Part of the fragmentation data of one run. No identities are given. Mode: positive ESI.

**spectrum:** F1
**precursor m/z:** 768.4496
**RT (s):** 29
mz	RA
147.0766	51
244.1294	410
245.1329	61
254.1635	28
436.2347	30
456.2460	35
488.8029	39
519.3091	70
520.3117	29
561.8351	65
562.3394	29
590.3457	48
590.8483	29
632.8920	74
633.3904	51
633.8909	29
638.3714	40
638.8762	32
646.8873	280
647.3906	197
647.8907	81
648.3956	30
729.4579	35
759.4446	31
759.9422	58
760.4417	40
760.9426	32
768.4490	999
//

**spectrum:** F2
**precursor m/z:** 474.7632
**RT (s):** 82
mz	RA
84.0812	49
129.1024	999
130.1045	102
150.0585	168
157.0986	156
198.1237	55
216.1343	318
221.0956	80
228.1661	67
297.1894	71
329.1844	59
357.2207	73
396.7170	88
428.2504	53
474.7612	76
//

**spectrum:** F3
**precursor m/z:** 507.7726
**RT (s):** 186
mz	RA
70.0661	115
110.0715	150
155.0914	161
191.0804	103
199.1061	77
208.1085	85
217.1181	999
218.1214	112
235.1196	118
237.1159	115
246.1214	101
266.1243	349
314.1713	768
315.1752	160
328.1869	101
328.6858	91
337.1930	69
339.2043	63
345.1675	208
346.1518	203
363.1777	377
364.1808	79
446.2133	123
473.2275	234
474.2115	436
475.2100	113
476.2645	163
491.2350	210
//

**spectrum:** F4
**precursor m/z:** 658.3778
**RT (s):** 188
mz	RA
70.0653	21
101.0712	26
169.1337	394
170.1376	49
185.0910	21
187.1442	16
197.1284	455
198.1330	76
212.1013	34
215.1378	134
216.1458	23
229.1569	36
230.1133	31
231.1712	91
314.1474	14
316.1878	46
325.1872	58
326.1803	20
328.2234	999
329.2268	196
330.2282	41
331.1608	21
343.2000	20
426.2381	29
444.2467	60
445.2519	28
475.2216	22
658.3813	20
//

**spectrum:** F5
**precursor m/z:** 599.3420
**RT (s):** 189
mz	RA
70.0660	29
86.0966	41
115.0865	54
157.0617	11
198.1243	117
199.1253	16
199.1808	69
200.1826	11
211.1448	14
226.1197	423
227.1220	54
227.1756	44
241.0822	26
244.1296	29
258.1091	140
259.0934	145
260.0947	19
276.1196	201
277.1214	26
355.1623	19
356.1464	147
357.1471	25
373.1729	999
374.1764	201
375.1783	24
414.2021	25
486.2565	43
599.3411	13
//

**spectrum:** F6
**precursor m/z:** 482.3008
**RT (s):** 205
mz	RA
70.0661	72
86.0972	25
116.0711	241
117.0742	17
155.0820	16
169.1345	999
170.1376	116
171.1143	25
173.0931	549
174.0960	49
185.1664	37
197.1297	759
198.1328	103
213.1607	27
241.1561	22
254.1519	22
270.1832	17
286.1782	174
287.1814	30
296.1631	12
310.2146	175
311.2176	36
339.2405	11
367.2365	97
368.2396	26
385.2479	25
395.2316	11
482.3004	171
//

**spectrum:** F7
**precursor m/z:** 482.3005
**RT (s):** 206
mz	RA
70.0659	67
86.0969	20
116.0712	242
117.0748	19
127.0872	14
143.1200	14
155.0825	28
169.1346	999
170.1374	120
171.1140	26
173.0929	533
174.0959	49
185.1661	34
197.1296	714
198.1322	90
213.1608	29
217.1362	20
254.1515	21
270.1836	16
286.1772	138
287.1805	28
296.1615	20
310.2140	150
311.2174	25
367.2359	82
368.2390	19
385.2463	24
482.2996	127
//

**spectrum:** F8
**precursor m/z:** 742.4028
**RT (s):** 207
mz	RA
155.0822	56
169.1347	66
197.1297	77
213.1613	33
247.1301	54
254.1512	46
256.1306	39
284.1259	438
285.1293	60
300.1571	51
355.2000	87
369.2160	148
370.2185	30
383.1952	414
384.1979	87
397.2110	362
398.2138	78
399.2229	31
468.2848	205
469.2878	52
496.2800	474
497.2829	125
567.3535	65
595.3488	152
596.3524	53
643.3340	233
644.3367	77
742.4031	999
//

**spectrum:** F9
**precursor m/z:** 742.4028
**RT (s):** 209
mz	RA
155.0821	50
169.1345	57
197.1293	77
213.1609	33
247.1299	53
254.1504	41
256.1311	38
284.1258	404
285.1292	60
300.1569	45
355.1998	81
369.2153	128
370.2175	27
383.1950	381
384.1974	80
397.2108	321
398.2137	71
399.2223	26
468.2844	185
469.2869	45
496.2797	443
497.2831	118
567.3529	59
595.3489	142
596.3514	47
643.3334	216
644.3361	71
742.4027	999
//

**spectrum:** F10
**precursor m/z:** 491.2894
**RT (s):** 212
mz	RA
70.0661	111
71.0692	10
72.0818	18
86.0969	71
136.0758	16
166.0862	15
182.0823	36
185.1659	136
186.1699	15
201.1243	19
213.1615	20
226.1194	15
229.1177	15
233.1294	20
263.1404	110
264.1438	24
279.1357	999
280.1392	175
281.1412	15
//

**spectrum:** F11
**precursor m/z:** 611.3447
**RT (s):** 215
mz	RA
70.0662	40
116.0713	66
169.1345	325
170.1373	130
173.0929	40
197.1297	774
198.1330	361
199.1383	40
209.0927	39
213.1247	999
214.1278	512
215.1301	61
230.1148	43
280.1682	39
296.1986	747
297.2018	700
298.2047	90
312.1946	37
313.1968	39
367.2727	74
368.2757	122
393.2530	44
394.2552	45
395.2681	206
396.2709	360
397.2744	59
493.3234	48
608.3873	114
//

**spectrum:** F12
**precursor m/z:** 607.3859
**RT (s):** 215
mz	RA
70.0661	25
116.0711	43
169.1346	271
170.1379	29
171.1501	20
197.1298	704
198.1327	87
199.1427	17
213.1248	999
214.1279	119
215.1291	11
230.1151	11
268.2039	20
294.1834	16
296.1990	935
297.2021	167
298.2064	19
312.1940	51
367.2732	133
368.2762	30
393.2530	40
395.2681	360
396.2713	87
397.2731	11
464.3263	13
492.3211	43
493.3253	14
607.3856	82
//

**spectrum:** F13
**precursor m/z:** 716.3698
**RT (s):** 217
mz	RA
86.0975	36
131.1186	90
150.0595	49
199.1091	188
201.1254	30
208.0988	23
214.1561	27
225.1246	46
227.1040	649
228.1076	67
229.1170	35
242.1511	189
243.1542	29
244.1303	21
249.1289	127
298.1783	39
326.1728	468
327.1763	80
338.1360	26
378.1721	29
409.2101	21
457.2144	24
468.2481	36
475.2249	999
476.2278	268
477.2253	85
567.3162	61
716.3686	72
//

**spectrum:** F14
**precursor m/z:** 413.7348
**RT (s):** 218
mz	RA
70.0662	409
112.0875	138
115.0875	76
116.0712	999
120.0816	105
127.0872	712
132.0814	210
155.0826	877
169.1097	108
169.1346	159
177.1191	100
197.1044	121
217.1349	95
226.1562	87
229.1352	200
239.1519	214
240.1593	237
254.1536	137
313.6949	87
336.2050	89
342.2055	248
342.7067	114
368.2084	104
382.2593	348
383.2617	72
393.2274	114
410.2534	422
411.2563	110
//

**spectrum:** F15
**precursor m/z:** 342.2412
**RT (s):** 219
mz	RA
70.0663	178
84.0804	17
86.0963	70
87.0564	12
98.0610	16
120.0793	14
129.1029	106
132.0997	16
183.1503	78
184.1088	12
195.0776	69
196.0818	12
211.1449	39
224.1758	17
226.1544	49
229.1563	999
230.1596	110
236.1418	70
264.1370	50
270.1814	15
278.1511	82
295.1786	14
306.1489	56
321.2301	15
323.1746	22
339.2426	30
340.1972	13
342.2409	15
//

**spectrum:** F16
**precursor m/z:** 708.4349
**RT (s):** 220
mz	RA
169.1349	65
171.1140	59
197.1301	141
199.1092	123
199.1455	31
213.1250	737
214.1279	85
280.1680	60
296.1990	181
297.2018	31
298.1785	586
299.1813	98
312.1943	85
369.2527	172
370.2556	35
379.2377	60
395.2687	95
397.2479	975
398.2510	232
468.3219	167
469.3245	49
478.3063	121
479.3100	35
496.3172	999
497.3201	296
498.3220	42
593.3704	33
708.4348	241
//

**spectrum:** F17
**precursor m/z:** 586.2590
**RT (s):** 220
mz	RA
70.0659	36
72.0822	41
84.0453	51
102.0557	504
133.0322	38
150.0595	294
181.0987	470
182.1012	53
183.1143	597
184.1178	64
191.0832	32
201.1250	387
202.1269	48
209.0936	628
210.0961	85
211.1073	40
229.1203	115
249.1286	195
250.1326	32
310.1420	238
311.1456	30
338.1373	999
339.1400	167
391.2018	68
409.2115	488
410.2138	103
437.2068	175
438.2092	40
//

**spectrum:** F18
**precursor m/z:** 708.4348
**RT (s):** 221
mz	RA
169.1348	76
171.1140	62
197.1298	162
199.1092	140
199.1451	35
213.1249	761
214.1282	87
280.1677	66
296.1991	187
297.2019	36
298.1783	643
299.1812	103
312.1936	80
369.2526	188
370.2556	40
379.2374	64
395.2681	100
397.2477	999
398.2509	228
399.2542	34
468.3217	170
469.3250	49
478.3063	125
479.3092	35
496.3167	945
497.3199	276
498.3224	44
708.4344	215
//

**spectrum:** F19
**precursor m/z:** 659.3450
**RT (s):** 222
mz	RA
70.0661	28
120.0810	13
143.1187	16
169.0987	25
171.1143	35
217.1349	208
218.1381	33
245.1156	999
246.1189	127
247.1208	15
268.1675	110
269.1712	17
273.1619	14
316.1675	27
387.2420	43
388.2459	11
392.1849	70
393.1884	17
415.2369	45
416.2402	12
489.2383	219
490.2412	64
560.2755	32
561.2781	11
659.3455	41
//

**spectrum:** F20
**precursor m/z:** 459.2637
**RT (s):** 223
mz	RA
70.0660	123
72.0818	17
98.0608	60
126.0557	99
136.0765	29
141.1383	11
148.0609	14
166.0869	26
167.1194	26
169.1347	309
170.1374	34
195.1137	44
197.1299	203
198.1334	24
213.1247	13
263.1409	999
264.1437	180
265.1468	14
275.1526	21
360.1943	846
361.1977	200
362.2007	25
459.2632	29
//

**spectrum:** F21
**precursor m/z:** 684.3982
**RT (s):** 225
mz	RA
70.0655	22
86.0969	59
133.0623	35
185.1667	40
197.1294	23
213.0891	63
213.1234	20
213.1597	33
215.1409	163
230.1151	999
231.1183	111
243.1355	929
244.1372	121
249.1627	16
298.1795	17
328.2250	32
329.1842	79
340.1902	18
342.2069	27
356.2205	473
357.2236	109
397.2474	26
427.2949	51
455.2886	109
456.2942	30
496.3161	27
681.3250	27
684.3964	37
//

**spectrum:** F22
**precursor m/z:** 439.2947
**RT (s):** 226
mz	RA
70.0662	90
86.0971	63
98.0604	54
126.0556	81
155.1549	14
167.1189	19
167.1562	12
183.1505	218
184.1533	27
195.1141	33
211.1455	167
212.1488	22
213.1249	11
229.1565	999
230.1591	134
308.2004	11
326.2099	892
327.2129	164
328.2149	18
439.2945	31
//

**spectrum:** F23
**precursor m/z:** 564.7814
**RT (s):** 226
mz	RA
70.0660	215
110.0718	534
120.0815	407
136.0764	999
137.0795	107
155.0829	377
183.1505	178
217.1351	803
218.1383	122
220.0945	101
233.1302	535
245.1300	274
252.1119	250
252.1327	156
261.1254	499
337.2257	391
340.1280	124
357.1540	697
358.1574	121
361.1873	280
361.6890	125
365.2208	202
377.2332	99
405.2280	97
408.1945	121
474.2856	179
502.2812	270
564.7813	162
//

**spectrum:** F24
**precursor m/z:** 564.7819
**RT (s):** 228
mz	RA
70.0664	247
110.0718	539
120.0814	378
136.0767	999
137.0799	114
155.0831	387
183.1509	185
217.1352	707
218.1394	127
220.0935	107
233.1308	457
245.1303	204
252.1114	235
252.1331	139
261.1253	441
279.1404	77
337.2261	357
340.1272	109
357.1546	621
358.1564	109
361.1879	213
361.6903	95
365.2227	152
377.2306	80
408.1934	90
474.2881	160
502.2801	216
564.7805	97
//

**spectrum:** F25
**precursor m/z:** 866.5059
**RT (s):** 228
mz	RA
183.1509	95
211.1459	141
230.1160	26
308.1999	115
391.2374	26
393.2893	29
409.2484	55
421.2844	72
522.3331	66
537.3085	52
541.3030	40
620.3455	26
632.3810	25
638.3568	86
639.3589	28
650.3919	113
651.3956	40
656.3672	59
723.4444	26
733.4318	60
734.4308	25
751.4416	263
752.4443	120
753.4214	288
754.4244	118
755.4265	30
848.4948	36
866.5062	999
//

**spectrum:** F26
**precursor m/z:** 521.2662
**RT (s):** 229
mz	RA
70.0663	198
110.0721	599
120.0815	350
127.0875	85
136.0767	999
137.0796	106
155.0829	436
156.0795	131
183.1507	225
217.1354	707
218.1384	111
233.1308	373
240.1726	84
245.1305	213
252.1356	169
253.0956	138
261.1258	304
270.1221	910
271.1246	123
317.6720	224
318.1735	90
337.2266	382
365.2217	191
377.2339	92
405.2285	95
474.2867	160
480.2609	154
502.2824	223
//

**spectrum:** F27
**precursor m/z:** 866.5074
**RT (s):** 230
mz	RA
183.1506	87
211.1459	132
308.1996	112
331.1644	25
391.2377	27
393.2905	27
409.2492	57
421.2859	69
522.3336	62
537.3090	52
541.3041	38
632.3829	27
638.3578	88
639.3605	27
650.3929	112
651.3970	37
656.3687	71
657.3713	26
733.4315	54
734.4311	26
751.4420	268
752.4447	107
753.4223	303
754.4250	122
755.4279	26
848.4941	35
849.4948	26
866.5070	999
//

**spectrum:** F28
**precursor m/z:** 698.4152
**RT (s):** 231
mz	RA
101.0718	71
183.1508	122
198.1256	64
211.1460	128
226.1205	296
227.1236	34
258.1105	111
321.1951	53
339.2058	153
340.1546	37
355.1648	465
356.1674	88
357.1790	81
426.2392	59
440.2546	75
454.2343	272
455.2370	71
468.2498	464
469.2529	120
470.2632	68
488.2765	47
539.3237	141
540.3270	42
567.3192	362
568.3179	145
585.3297	315
586.3323	103
698.4149	999
//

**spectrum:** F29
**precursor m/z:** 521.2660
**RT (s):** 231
mz	RA
70.0665	205
110.0720	687
120.0816	325
136.0764	999
137.0797	108
155.0829	487
156.0796	158
183.1511	234
217.1358	692
218.1384	116
233.1305	370
240.1733	94
245.1300	213
252.1126	115
252.1356	164
253.0955	136
261.1265	289
270.1214	909
271.1249	157
317.6730	240
318.1735	89
337.2263	420
338.2296	86
365.2207	186
405.2288	85
474.2859	162
480.2620	163
502.2815	252
//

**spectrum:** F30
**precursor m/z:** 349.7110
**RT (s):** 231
mz	RA
70.0661	198
72.0817	98
84.0454	159
86.0973	393
101.0717	169
102.0566	81
115.0876	342
129.0665	65
132.1026	220
183.1146	107
183.1512	279
198.1252	440
209.0936	70
211.1462	325
213.0882	57
226.1205	999
227.1230	121
230.1164	109
240.0991	65
241.0850	99
258.1116	166
294.1475	67
310.1432	71
311.1763	71
321.1944	149
327.1691	86
338.1380	90
339.2048	182
//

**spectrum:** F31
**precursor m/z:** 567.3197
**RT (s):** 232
mz	RA
70.0666	94
101.0729	135
115.0855	84
120.0817	105
136.0766	213
155.0844	94
183.1503	171
185.1663	91
198.1259	174
211.1454	98
217.1372	172
226.1204	829
227.1232	122
229.1570	129
242.1534	166
243.1376	271
244.1334	162
260.1661	148
326.2102	194
339.2077	110
340.1910	202
355.1658	272
356.1673	115
357.2177	999
358.2160	125
454.2338	112
468.2514	177
539.3210	107
//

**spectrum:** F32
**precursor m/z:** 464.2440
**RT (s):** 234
mz	RA
70.0662	179
91.0551	52
110.0719	293
119.0500	84
120.0817	259
127.0871	125
136.0765	834
137.0794	78
147.0444	54
155.0827	569
156.0783	999
157.0809	83
183.1509	252
217.1355	492
218.1382	76
233.1309	166
240.1729	93
245.1304	128
252.1365	172
261.1256	107
269.1629	98
337.2265	377
338.2298	77
365.2221	169
366.2186	188
367.2198	46
423.2395	256
424.2417	63
//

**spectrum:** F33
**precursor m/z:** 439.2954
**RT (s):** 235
mz	RA
70.0665	160
86.0973	72
98.0610	49
104.0539	37
116.0718	107
120.0806	27
126.0561	57
129.1029	120
136.0767	53
183.1509	500
184.1541	56
185.1623	19
195.1130	23
211.1460	348
212.1480	36
217.1354	53
226.1565	134
229.1567	999
230.1595	140
245.1322	25
279.1362	37
320.1661	21
324.2313	39
326.2101	439
327.2127	89
373.2302	17
389.2219	53
439.2974	32
//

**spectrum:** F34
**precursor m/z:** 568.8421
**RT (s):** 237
mz	RA
70.0665	207
102.0541	156
110.0715	179
136.0770	676
169.1348	363
181.0979	190
183.1145	187
197.1297	204
209.0938	240
213.0884	224
217.1356	694
226.1204	417
229.1563	200
230.1158	999
235.1457	358
245.1312	329
263.1429	179
270.1213	500
317.6735	276
326.2098	362
328.2257	187
337.2272	205
338.1386	380
339.2051	226
409.2124	170
439.7339	174
468.2501	362
502.2807	164
//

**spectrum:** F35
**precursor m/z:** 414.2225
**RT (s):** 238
mz	RA
70.0664	323
84.0450	62
86.0975	124
101.0717	129
115.0876	173
120.0819	399
136.0764	58
156.1380	88
183.1513	252
188.1445	53
198.1260	325
208.1104	73
209.0954	91
211.1447	208
217.1349	220
226.1203	999
227.1201	153
245.1161	674
246.1141	64
276.1749	63
285.1977	59
304.1665	74
321.1948	233
322.1858	60
323.1721	83
339.2044	248
340.2083	72
373.1909	66
//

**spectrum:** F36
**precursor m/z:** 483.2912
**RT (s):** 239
mz	RA
70.0660	193
86.0972	76
98.0605	49
101.0704	38
126.0559	88
167.1189	47
169.1339	60
183.1512	289
184.1541	44
195.1142	75
211.1458	270
212.1481	56
215.1409	999
216.1440	145
230.1160	59
294.1827	102
308.1995	194
309.2021	41
312.1964	90
313.1547	39
316.1886	44
365.2229	40
391.2375	140
409.2484	149
410.2518	37
421.2822	44
426.2752	86
440.2537	49
//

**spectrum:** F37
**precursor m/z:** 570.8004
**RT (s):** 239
mz	RA
70.0658	174
110.0715	204
120.0816	153
136.0767	999
137.0788	77
155.0833	231
183.1493	136
217.1350	816
218.1388	122
226.1213	181
229.1562	91
230.1149	155
235.1459	455
236.1508	84
245.1301	277
252.1372	113
263.1413	215
270.1209	564
317.6710	198
318.1728	79
326.2100	111
337.2275	289
365.2216	171
439.7342	130
474.2875	87
480.2580	134
502.2834	211
537.2834	183
//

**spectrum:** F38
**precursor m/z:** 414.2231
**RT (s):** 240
mz	RA
70.0668	238
72.0816	90
84.0436	100
84.0816	107
86.0973	183
112.0886	106
115.0880	189
120.0819	101
129.1034	607
136.0770	999
137.0800	94
169.1351	100
183.1497	111
197.1299	134
213.1231	113
226.1194	191
230.1527	231
233.1300	203
235.1434	88
239.1535	287
254.1528	172
256.1703	186
275.1531	131
302.1525	104
311.2068	107
321.1584	117
329.2205	267
353.2197	88
//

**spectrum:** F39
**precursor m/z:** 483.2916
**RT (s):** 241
mz	RA
70.0661	174
86.0974	109
98.0613	45
126.0555	63
167.1189	51
169.1351	39
183.1508	297
184.1536	37
195.1146	77
211.1463	307
212.1044	45
212.1483	46
215.1407	999
216.1439	131
230.1159	69
294.1844	96
308.1999	215
309.2021	48
312.1942	101
313.1537	40
316.1908	37
365.2234	49
391.2381	135
392.2412	36
409.2485	138
421.2862	42
426.2749	75
440.2524	44
//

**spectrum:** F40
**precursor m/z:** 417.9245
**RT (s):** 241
mz	RA
70.0664	196
84.0817	150
86.0973	113
112.0881	83
119.0497	87
129.1031	775
136.0764	999
137.0800	88
183.1510	107
210.1613	78
212.1416	92
230.1518	355
233.1301	204
235.1456	166
239.1537	306
254.1515	130
256.1694	218
261.1266	95
275.1524	151
295.1674	98
311.2113	156
321.1612	91
329.2208	340
330.2252	83
338.1856	88
353.2195	77
369.2540	100
402.2165	79
//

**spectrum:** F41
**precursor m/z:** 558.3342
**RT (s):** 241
mz	RA
70.0666	33
98.0611	12
126.0556	36
166.0880	14
167.1194	15
171.1509	63
195.1147	40
197.1298	12
199.1459	40
213.1259	10
263.1415	788
264.1445	133
265.1474	15
360.1953	999
361.1985	235
362.2011	27
//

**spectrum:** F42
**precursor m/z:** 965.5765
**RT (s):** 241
mz	RA
183.1503	40
211.1457	74
215.1418	36
308.1996	55
331.1645	16
391.2386	17
409.2494	29
421.2866	37
522.3331	44
537.3069	31
541.3042	24
632.3827	18
638.3574	50
639.3599	17
650.3921	75
651.3957	25
723.4485	23
733.4331	45
734.4352	21
751.4420	261
752.4451	107
753.4456	27
755.4369	30
852.4914	108
853.4943	42
947.5633	23
948.5674	18
965.5764	999
//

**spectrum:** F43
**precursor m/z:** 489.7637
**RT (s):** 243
mz	RA
70.0661	188
104.0535	285
120.0815	239
129.1033	429
136.0768	152
181.0992	78
201.1073	114
215.1410	999
216.1441	92
217.1356	617
218.1382	123
226.1572	864
227.1595	127
229.1022	89
233.1291	54
245.1303	274
261.1255	65
274.1561	73
320.1634	171
361.2267	104
371.2107	112
373.2274	127
376.1721	139
378.2053	191
379.2084	54
389.2218	556
390.2249	144
424.2414	80
//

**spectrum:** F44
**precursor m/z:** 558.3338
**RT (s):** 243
mz	RA
70.0659	33
120.0825	11
126.0563	45
166.0869	14
167.1192	19
169.0965	11
171.1509	67
195.1137	49
199.1461	49
213.1248	12
217.1353	16
263.1414	838
264.1444	140
265.1447	11
360.1952	999
361.1983	228
362.2016	21
//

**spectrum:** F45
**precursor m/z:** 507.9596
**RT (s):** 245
mz	RA
70.0663	137
86.0971	45
101.0715	72
115.0874	60
133.0612	106
169.1344	83
197.1299	146
198.1267	123
213.0886	256
214.1570	64
226.1203	579
227.1230	76
230.1151	999
231.1181	147
242.1517	43
243.1364	70
307.1787	70
325.1892	198
326.1925	50
339.2050	280
340.2073	68
371.1943	70
410.2797	56
438.2745	133
439.2766	57
440.2554	63
468.2491	368
469.2522	123
//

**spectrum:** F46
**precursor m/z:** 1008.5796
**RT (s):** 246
mz	RA
197.1300	25
226.1199	59
230.1141	89
325.1884	76
329.1840	40
339.2056	88
410.2785	23
438.2740	100
439.2758	23
468.2483	142
469.2531	29
539.3228	33
567.3177	313
568.3203	93
581.3334	119
582.3365	38
652.4074	80
653.4115	29
666.3869	23
680.4023	615
681.4056	228
682.4079	47
751.4766	78
752.4791	34
779.4716	999
780.4740	437
781.4772	105
1008.5797	957
//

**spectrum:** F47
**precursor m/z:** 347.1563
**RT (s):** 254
mz	RA
70.0661	80
91.0541	286
110.0702	59
118.0653	36
119.0485	209
120.0816	36
136.0752	999
137.0774	67
147.0441	74
199.1231	38
206.0976	59
223.1539	43
228.0882	43
258.1087	69
262.1221	46
263.1206	59
267.1115	37
271.1257	108
272.1332	236
273.1264	42
276.1197	97
300.1376	91
301.1434	194
310.1495	348
319.1501	111
324.1483	74
332.6604	47
333.1577	43
//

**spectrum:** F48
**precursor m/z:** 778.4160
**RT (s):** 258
mz	RA
136.0750	942
169.1328	241
181.0969	488
197.1282	218
240.0975	85
249.1587	208
258.1074	289
264.1340	103
275.1024	188
277.1544	217
292.1284	999
293.1317	194
310.2112	92
371.1919	144
406.1964	157
421.1704	598
422.1740	150
423.2232	86
534.2543	211
568.3333	240
568.8335	195
632.8543	88
647.3395	153
720.8825	86
730.3766	107
769.4324	247
770.4341	107
778.4168	533
//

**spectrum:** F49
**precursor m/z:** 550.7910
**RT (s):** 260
mz	RA
70.0653	98
120.0808	25
133.0603	75
136.0750	341
137.0779	34
155.0809	261
183.1485	206
213.0863	188
217.1331	201
218.1361	32
230.1129	999
231.1156	102
235.1432	206
236.1457	38
240.1700	80
245.1278	135
252.1338	159
263.1378	108
302.1498	26
337.2225	430
338.2250	95
360.1915	41
365.2176	254
366.2195	60
399.2016	107
400.2036	35
484.2896	37
512.2875	27
//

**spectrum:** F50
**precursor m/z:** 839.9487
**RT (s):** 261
mz	RA
120.0781	39
136.0747	249
147.0754	140
185.1643	237
213.1589	345
217.1323	149
227.1021	75
233.1281	40
244.1281	999
245.1292	207
246.1310	37
261.1222	57
376.2220	89
473.2766	52
502.2763	42
521.2625	50
530.2800	67
530.7826	51
652.3414	168
652.8419	118
695.3439	47
733.8705	95
734.3733	93
734.8732	43
816.4310	66
836.4199	59
837.4213	51
839.9504	140
//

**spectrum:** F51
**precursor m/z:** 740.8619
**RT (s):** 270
mz	RA
70.0657	81
120.0797	54
129.1015	71
166.0854	103
167.0820	72
169.1342	48
185.0912	131
197.1279	55
209.0915	74
213.1237	371
214.1237	47
217.1324	267
226.1549	222
227.1576	45
233.0945	204
245.1275	128
261.0898	70
263.1389	999
264.1412	183
326.1704	74
374.1714	57
389.2178	77
610.8242	64
611.3246	72
633.3385	59
633.8549	46
714.3781	113
715.3809	58
//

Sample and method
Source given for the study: food metagenome
MS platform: maXis
Extract: ethanol-water
Method: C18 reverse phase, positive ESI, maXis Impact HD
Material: food
Data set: GFOP - Food - Plate1-26;28
Keywords: Food, Global FoodOmics, GFOP, Beverage
